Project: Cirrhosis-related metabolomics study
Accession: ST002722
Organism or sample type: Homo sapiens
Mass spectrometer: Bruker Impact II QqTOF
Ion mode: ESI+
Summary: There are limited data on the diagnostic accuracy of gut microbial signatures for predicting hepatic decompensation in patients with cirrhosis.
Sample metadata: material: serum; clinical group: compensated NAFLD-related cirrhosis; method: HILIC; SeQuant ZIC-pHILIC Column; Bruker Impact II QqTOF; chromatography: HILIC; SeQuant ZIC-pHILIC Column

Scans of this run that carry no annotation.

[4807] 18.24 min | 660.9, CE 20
136.9:62 219.0:28 269.0:36 285.0:34 301.0:100 316.9:57 449.0:29 480.9:50 562.9:32

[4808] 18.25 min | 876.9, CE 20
301.0:59 465.0:65 531.0:79 547.0:100 711.0:56

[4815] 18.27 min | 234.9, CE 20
136.9:100

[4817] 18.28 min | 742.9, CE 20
136.9:70 285.0:64 301.0:100 316.9:68 480.9:65 562.9:66

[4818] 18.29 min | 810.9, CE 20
136.9:61 301.0:100 316.9:74 465.0:77 547.0:79

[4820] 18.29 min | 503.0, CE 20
105.0:77 121.0:52 136.9:75 187.0:87 255.0:72 269.0:100 271.0:64 285.0:60

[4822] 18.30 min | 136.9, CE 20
81.0:100

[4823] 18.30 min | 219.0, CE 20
121.0:6 136.9:100 138.9:14

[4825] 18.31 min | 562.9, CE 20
136.9:100 138.9:11 203.0:13 218.9:53 285.0:19 301.0:64 303.0:9 316.9:28 383.0:14 398.9:18 465.0:40 466.9:9 480.9:16

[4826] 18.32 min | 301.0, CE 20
121.0:4 122.9:4 136.9:100 137.9:3 138.9:10 218.9:4

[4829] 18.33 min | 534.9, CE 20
121.0:33 122.9:24 136.9:100 138.9:17 203.0:30 218.9:40 271.0:17 285.0:59 286.9:36 301.0:57 368.9:20 383.0:15 450.9:40

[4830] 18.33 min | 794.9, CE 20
301.0:100 449.0:66 465.0:78

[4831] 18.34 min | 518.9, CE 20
121.0:100 136.9:66 203.0:58 269.0:39 271.0:51 285.0:88 435.0:39

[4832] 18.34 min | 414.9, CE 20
136.9:100 138.9:20 219.0:17 316.9:20

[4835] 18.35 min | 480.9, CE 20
121.0:6 136.9:100 138.9:13 218.9:31 234.9:8 285.0:7 301.0:23 316.9:19 318.9:6

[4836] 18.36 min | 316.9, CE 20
136.9:100 138.9:9 218.9:5

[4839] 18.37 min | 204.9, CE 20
121.0:100

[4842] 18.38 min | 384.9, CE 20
121.0:17 122.9:9 136.9:100 138.9:19 203.0:10 218.9:21 220.9:4 285.0:8 301.0:11

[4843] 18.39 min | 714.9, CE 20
301.0:100 548.9:65

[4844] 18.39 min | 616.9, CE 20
136.9:100 203.0:34 219.0:33 271.0:34 285.0:79 286.9:37 301.0:50 450.9:40 465.0:35

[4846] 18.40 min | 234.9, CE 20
136.9:100 138.9:16

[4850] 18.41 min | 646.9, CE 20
136.9:74 218.9:74 285.0:38 301.0:100 302.9:32 316.9:68 465.0:44 480.9:43

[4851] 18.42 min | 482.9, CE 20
122.9:7 136.9:100 138.9:13 218.9:27 301.0:16 316.9:17

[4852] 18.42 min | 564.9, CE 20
136.9:100 218.9:50 285.0:22 301.0:52 316.9:32 398.9:14 465.0:30 466.9:17 480.9:19

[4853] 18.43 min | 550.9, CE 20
122.9:27 136.9:100 138.9:16 218.9:48 286.9:36 301.0:39 302.9:16 450.9:18 466.9:20

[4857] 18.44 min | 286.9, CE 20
105.0:16 121.0:100 122.9:39 136.9:58 203.0:11

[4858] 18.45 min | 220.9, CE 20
136.9:100 138.9:26

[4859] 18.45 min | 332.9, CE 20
136.9:100

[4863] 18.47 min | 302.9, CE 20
122.9:12 136.9:100 138.9:19

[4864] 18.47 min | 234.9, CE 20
136.9:100 138.9:15

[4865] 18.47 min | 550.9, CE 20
122.9:34 136.9:100 218.9:39 286.9:29 301.0:32 302.9:35 316.9:26 466.9:30

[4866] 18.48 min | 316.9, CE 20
136.9:100 138.9:15 218.9:5

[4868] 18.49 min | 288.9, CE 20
122.9:92 136.9:100 138.9:29

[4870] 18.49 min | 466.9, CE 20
121.0:10 122.9:17 136.9:100 138.9:15 203.0:9 219.0:17 285.0:9 286.9:9 301.0:21 302.9:12

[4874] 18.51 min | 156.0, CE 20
99.0:100

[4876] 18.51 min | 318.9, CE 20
136.9:100 138.9:17

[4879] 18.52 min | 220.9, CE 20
136.9:100 138.9:15

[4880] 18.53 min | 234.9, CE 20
136.9:100

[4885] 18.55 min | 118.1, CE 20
118.1:100

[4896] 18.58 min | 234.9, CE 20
136.9:100

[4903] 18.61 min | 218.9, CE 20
99.0:20 136.9:100 138.9:14

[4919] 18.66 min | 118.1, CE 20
118.1:100

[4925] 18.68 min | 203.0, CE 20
121.0:100

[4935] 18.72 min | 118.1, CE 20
118.1:100

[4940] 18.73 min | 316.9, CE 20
136.9:100

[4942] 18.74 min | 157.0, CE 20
99.0:100

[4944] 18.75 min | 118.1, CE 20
118.1:100

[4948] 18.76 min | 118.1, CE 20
118.1:100

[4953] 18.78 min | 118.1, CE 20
118.1:100

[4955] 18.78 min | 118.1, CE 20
118.1:100

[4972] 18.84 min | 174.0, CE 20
118.1:100

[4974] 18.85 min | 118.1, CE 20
118.1:100

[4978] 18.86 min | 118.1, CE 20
118.1:100

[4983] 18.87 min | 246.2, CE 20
246.2:100

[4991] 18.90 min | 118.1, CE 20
118.1:100

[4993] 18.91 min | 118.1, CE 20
118.1:100

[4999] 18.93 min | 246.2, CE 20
246.2:100

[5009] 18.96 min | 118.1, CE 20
118.1:100

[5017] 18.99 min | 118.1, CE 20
118.1:100

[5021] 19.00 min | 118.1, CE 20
118.1:100

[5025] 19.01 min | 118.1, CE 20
118.1:100

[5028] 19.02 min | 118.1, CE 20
118.1:100

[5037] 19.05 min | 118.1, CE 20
118.1:100

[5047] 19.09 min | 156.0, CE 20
99.0:100

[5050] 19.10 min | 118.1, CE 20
118.1:100

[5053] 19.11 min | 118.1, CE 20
118.1:100

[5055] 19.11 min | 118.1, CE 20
118.1:100

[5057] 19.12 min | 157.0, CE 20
99.0:100

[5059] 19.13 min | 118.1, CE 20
118.1:100

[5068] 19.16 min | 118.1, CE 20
118.1:100

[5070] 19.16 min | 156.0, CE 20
99.0:100

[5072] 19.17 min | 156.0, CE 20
99.0:100

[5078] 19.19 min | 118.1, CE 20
118.1:100

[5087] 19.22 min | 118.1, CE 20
118.1:100
